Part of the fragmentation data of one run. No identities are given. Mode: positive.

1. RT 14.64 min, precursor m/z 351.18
# peak_mz	Relative
287.1140	0.04
289.0670	0.11
291.2414	0.05
296.9669	0.05
305.1529	0.15
315.1104	0.17
333.0410	1.00
334.0749	0.06

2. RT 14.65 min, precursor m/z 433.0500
# peak_mz	Relative
244.0592	0.22
245.1748	0.29
288.0421	0.10
314.1259	0.05
353.0440	0.04
369.1620	0.06
370.0608	0.05
371.2021	0.12
372.1872	0.09
373.1548	0.05
374.1853	0.05
379.0717	0.05
387.1322	0.14
388.0929	0.24
389.1266	0.14
390.1598	0.05
397.1393	0.20
398.0293	0.16
399.2376	0.07
415.1848	1.00
416.1182	0.66
417.0770	0.21

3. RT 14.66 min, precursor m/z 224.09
# peak_mz	Relative
165.0143	0.15
177.1730	0.07
178.1245	0.12
180.0762	0.06
181.0928	0.05
182.9285	0.12
192.0500	1.00
195.0497	0.07
196.1489	0.06
205.1229	0.15
206.0619	0.90
207.0027	0.07

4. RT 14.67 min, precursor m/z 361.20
# peak_mz	Relative
245.0763	0.31
257.0991	0.08
279.1190	0.06
297.0303	0.07
299.2314	0.04
301.2368	0.05
315.1443	0.20
316.2024	0.07
317.1665	0.08
325.0594	0.14
329.0494	0.08
342.2721	0.06
343.0391	1.00
344.0409	0.09

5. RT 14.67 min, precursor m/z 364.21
# peak_mz	Relative
235.7529	0.05
286.1000	0.06
301.0426	0.07
302.1848	0.08
304.1372	0.05
318.1322	0.13
319.1002	0.21
320.0804	0.05
321.0092	0.05
328.1796	0.11
329.0794	0.08
336.1167	0.11
345.2498	0.16
346.1233	1.00
347.0649	0.50

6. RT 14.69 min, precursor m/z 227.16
# peak_mz	Relative
168.1608	0.04
168.9790	0.08
181.0562	0.07
183.0185	0.06
185.1648	0.06
191.1215	0.08
195.0003	0.06
199.1596	0.10
209.0692	1.00
210.0086	0.05
212.0344	0.06

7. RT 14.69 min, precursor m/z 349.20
# peak_mz	Relative
285.2008	0.06
289.1529	0.09
295.1243	0.05
303.0897	0.12
313.1515	0.14
331.0945	1.00
332.1128	0.08

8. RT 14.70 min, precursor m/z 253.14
# peak_mz	Relative
179.1383	0.05
193.1730	0.09
194.9597	0.11
197.0558	0.07
207.0924	0.18
211.1242	0.04
217.0877	0.11
225.1081	0.10
235.0106	1.00

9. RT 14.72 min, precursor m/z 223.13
# peak_mz	Relative
121.1116	0.08
135.0043	0.04
149.0051	0.05
163.0833	0.18
164.9792	0.11
177.0441	0.19
179.0336	0.06
181.1007	0.11
187.0794	0.08
192.0804	0.14
195.1189	0.09
205.0148	1.00

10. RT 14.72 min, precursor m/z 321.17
# peak_mz	Relative
233.0314	0.26
243.0493	0.04
258.9841	0.04
261.0926	0.09
275.0375	0.16
277.1263	0.04
285.1597	0.16
293.1466	0.07
303.0784	1.00
304.1364	0.05

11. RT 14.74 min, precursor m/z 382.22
# peak_mz	Relative
247.2410	0.04
287.8715	0.04
318.0195	0.06
319.1126	0.37
322.2126	0.04
326.1304	0.04
328.6980	0.07
329.8234	0.04
335.9430	0.13
337.1365	0.40
338.1123	0.09
339.1047	0.06
340.1982	0.06
346.3170	0.09
347.0903	0.36
350.0288	0.11
353.9803	0.08
364.1585	1.00
365.0660	0.94

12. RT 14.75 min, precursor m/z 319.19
# peak_mz	Relative
255.0224	0.05
259.0326	0.07
273.0430	0.11
283.1380	0.12
291.1078	0.05
301.0999	1.00

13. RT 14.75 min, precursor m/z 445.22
# peak_mz	Relative
299.0918	0.05
317.1045	0.06
355.2466	0.04
381.1150	0.10
383.1464	0.08
385.2775	0.05
399.1172	0.17
401.1460	0.12
409.0391	0.16
413.0427	0.04
417.0578	0.07
426.2576	0.12
427.1735	1.00
428.1719	0.14

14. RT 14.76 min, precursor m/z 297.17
# peak_mz	Relative
233.2489	0.05
237.0431	0.13
239.0719	0.05
241.0862	0.06
250.9880	0.26
252.0841	0.07
253.1560	0.07
254.9028	0.07
261.0669	0.15
269.1557	0.19
276.3276	0.04
279.0993	1.00
280.0135	0.13

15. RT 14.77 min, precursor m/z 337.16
# peak_mz	Relative
273.0707	0.04
277.2353	0.06
291.1284	0.14
292.1191	0.06
301.0863	0.19
309.1043	0.05
319.0576	1.00
320.0235	0.05

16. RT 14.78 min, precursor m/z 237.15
# peak_mz	Relative
135.0172	0.05
159.0584	0.63
161.1929	0.04
163.1211	0.12
173.1416	0.10
177.1151	0.31
181.0098	0.21
191.0886	0.29
193.1504	0.05
195.0125	0.08
201.0352	0.12
209.1939	0.08
219.0957	1.00
220.0389	0.06

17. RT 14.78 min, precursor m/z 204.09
# peak_mz	Relative
125.9735	0.48
138.1244	0.07
144.0480	0.07
167.9669	0.42
171.9119	0.04
175.9218	0.12
186.0565	1.00

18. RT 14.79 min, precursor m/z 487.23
# peak_mz	Relative
381.0523	0.04
423.2022	0.07
441.2382	0.11
451.0885	0.21
459.0623	0.04
468.1715	0.14
469.0444	1.00
469.9610	0.09

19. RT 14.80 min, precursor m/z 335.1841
# peak_mz	Relative
271.1190	0.07
275.0688	0.05
289.0921	0.14
291.0778	0.05
299.1179	0.15
307.1154	0.05
317.0815	1.00
318.1909	0.04

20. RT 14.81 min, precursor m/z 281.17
# peak_mz	Relative
217.0518	0.05
221.0686	0.09
223.1141	0.07
235.1006	0.12
238.9950	0.05
245.0870	0.14
253.0093	0.08
263.0526	1.00
264.0403	0.05

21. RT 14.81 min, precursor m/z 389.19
# peak_mz	Relative
297.1796	0.05
325.0507	0.04
329.1065	0.08
343.1905	0.11
345.0621	0.06
353.1149	0.18
371.1060	1.00
372.1880	0.10

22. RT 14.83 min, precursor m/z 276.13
# peak_mz	Relative
138.0390	0.05
149.0684	0.07
199.2053	0.08
217.2497	0.05
220.1245	0.04
226.0006	0.05
230.1079	0.17
232.1673	0.12
233.1391	0.05
233.9943	0.07
240.0976	0.08
244.0131	0.07
248.0261	0.17
258.0831	1.00
259.0163	0.21

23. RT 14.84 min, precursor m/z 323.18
# peak_mz	Relative
245.0514	0.04
259.1025	0.05
263.1587	0.06
277.0114	0.12
281.3029	0.04
287.1229	0.16
291.0882	0.06
294.9751	0.07
305.0993	1.00
306.1570	0.06

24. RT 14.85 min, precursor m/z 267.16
# peak_mz	Relative
185.0309	0.31
203.0874	0.23
207.0477	0.11
209.0622	0.11
221.0970	0.16
231.0034	0.18
239.0726	0.06
249.0450	1.00

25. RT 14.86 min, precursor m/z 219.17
# peak_mz	Relative
200.9657	0.13
203.0493	1.00

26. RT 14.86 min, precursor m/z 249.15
# peak_mz	Relative
179.0315	0.04
184.9948	0.05
189.1316	0.10
193.1162	0.06
203.0547	0.22
207.1402	0.05
213.0779	0.07
221.0351	0.07
230.9960	1.00
231.9746	0.06

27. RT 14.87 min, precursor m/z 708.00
# peak_mz	Relative
286.0562	0.06
289.0610	0.06
299.8088	0.06
344.9759	0.06
350.2604	0.06
428.3469	0.12
454.2840	0.05
485.1283	0.11
486.9462	0.12
492.1403	0.13
500.3360	0.04
538.6190	0.07
561.0593	0.06
564.0569	0.04
570.9114	0.05
573.3058	0.06
589.3865	0.05
602.2769	0.08
603.8430	0.13
634.4489	0.05
645.3513	0.06
646.2894	0.28
653.8755	0.15
661.4813	0.16
662.3056	0.11
663.3376	0.14
664.1376	0.05
671.0089	0.12
672.1876	0.24
672.9135	0.06
675.1324	0.12
676.1755	0.06
689.0997	0.97
690.0059	1.00
691.1392	0.30
698.8621	0.09

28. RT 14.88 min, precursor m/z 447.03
# peak_mz	Relative
302.2090	0.05
367.1033	0.09
382.7945	0.11
400.8493	0.13
410.1506	0.05
411.1017	0.16
428.1861	0.40
428.9709	1.00
430.1085	0.04

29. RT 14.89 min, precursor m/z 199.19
# peak_mz	Relative
82.9989	0.07
84.0735	0.09
93.9932	0.04
96.9786	0.06
97.9699	0.06
107.0706	0.05
107.9558	0.09
121.0386	0.06
122.0944	0.07
129.0302	0.05
139.0130	0.06
139.9542	0.05
142.9739	0.08
146.9009	0.06
149.0171	0.30
152.9283	0.08
155.0994	0.05
157.1584	0.11
158.0542	0.04
162.9547	0.12
167.0146	0.06
171.0762	0.23
180.9983	1.00
182.0646	0.05
184.0101	0.06

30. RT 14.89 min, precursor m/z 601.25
# peak_mz	Relative
454.0863	0.06
465.3451	0.05
472.1649	0.21
473.2509	0.06
487.2342	0.05
504.1721	0.14
513.0182	0.08
524.5470	0.04
529.0557	0.05
538.2819	0.05
539.1583	0.07
541.3062	0.07
547.1248	0.06
551.2013	0.21
552.0875	0.08
555.1860	0.32
556.0894	0.07
556.9293	0.06
565.1948	0.32
569.3165	0.31
573.0521	0.08
582.2437	0.09
583.2088	1.00
583.9335	0.05

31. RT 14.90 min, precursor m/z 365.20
# peak_mz	Relative
283.1657	0.04
305.0536	0.06
319.0872	0.16
320.1854	0.06
321.1979	0.06
329.1346	0.23
337.2554	0.04
346.1868	0.13
347.0558	1.00
348.1394	0.13

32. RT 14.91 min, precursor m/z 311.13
# peak_mz	Relative
251.1583	0.05
265.1130	0.13
266.1123	0.05
267.1717	0.05
268.1965	0.04
269.1863	0.05
275.2146	0.13
279.2318	0.04
283.1620	0.10
292.9958	1.00
294.1768	0.06

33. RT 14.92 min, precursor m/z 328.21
# peak_mz	Relative
282.1342	0.09
283.0582	0.31
286.0920	0.05
292.2996	0.09
292.9821	0.15
296.1102	0.05
300.2497	0.10
301.1834	0.05
310.0495	0.66
310.9041	1.00

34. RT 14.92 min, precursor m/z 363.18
# peak_mz	Relative
299.1198	0.05
303.0478	0.07
317.0237	0.13
327.2489	0.16
335.0626	0.06
344.2337	0.14
345.0955	1.00
346.3037	0.08

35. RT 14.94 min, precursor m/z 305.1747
# peak_mz	Relative
203.0514	0.05
227.1778	0.08
231.0614	0.11
241.1251	0.07
245.1172	0.12
247.1015	0.06
259.0591	0.16
260.9991	0.09
263.0125	0.06
269.0981	0.19
277.0054	0.05
287.0710	1.00

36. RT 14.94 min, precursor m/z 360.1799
# peak_mz	Relative
187.1096	0.07
202.9402	0.04
209.1681	0.04
257.0172	0.07
260.1956	0.04
273.1274	0.04
276.9051	0.04
289.1472	0.04
296.1377	0.06
297.1671	0.05
299.2722	0.05
300.3047	0.05
304.1154	0.10
313.3403	0.06
314.1940	0.12
315.0669	0.33
316.2576	0.14
317.1095	0.05
318.1517	0.04
319.2521	0.08
323.2924	0.05
324.0788	0.15
325.0356	0.06
328.1507	0.05
331.0137	0.05
332.0847	0.08
341.1854	0.64
342.0390	1.00
342.9870	0.48

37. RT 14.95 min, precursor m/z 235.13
# peak_mz	Relative
147.0491	0.07
161.0281	0.10
172.9920	0.07
175.0211	0.09
177.0540	0.05
179.0591	0.20
189.0338	0.16
191.1266	0.06
193.0405	0.12
199.1504	0.08
207.0463	0.09
217.0468	1.00

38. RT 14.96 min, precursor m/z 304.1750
# peak_mz	Relative
216.1694	0.04
230.2135	0.05
244.1851	0.14
258.1407	0.22
259.2063	0.06
260.0742	0.06
260.9583	0.05
262.1334	0.09
263.1100	0.06
267.1178	0.04
268.0400	0.08
276.2188	0.08
285.2784	0.21
286.0733	1.00
287.0094	0.31

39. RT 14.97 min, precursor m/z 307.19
# peak_mz	Relative
243.0559	0.06
247.0764	0.07
249.1544	0.05
260.9614	0.11
271.2049	0.13
279.0994	0.07
289.1111	1.00
290.1883	0.05

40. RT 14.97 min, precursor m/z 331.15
# peak_mz	Relative
267.0536	0.06
271.1392	0.06
285.1544	0.13
295.1087	0.08
303.0292	0.06
313.0474	1.00
314.1862	0.16

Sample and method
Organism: Ircinia campana
MS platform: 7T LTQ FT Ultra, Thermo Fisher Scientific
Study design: Dissolved organic matter in reef seawater was profiled to test how sponge metabolism changes its composition. Seawater entering (inhalant) and exiting (exhalent) two Caribbean sponge species was compared with off reef seawater.
Method: reverse phase LC, positive ESI, FT-ICR
Setting: near-shore hard bottom reef
Treatment: inhalant reef water
Material: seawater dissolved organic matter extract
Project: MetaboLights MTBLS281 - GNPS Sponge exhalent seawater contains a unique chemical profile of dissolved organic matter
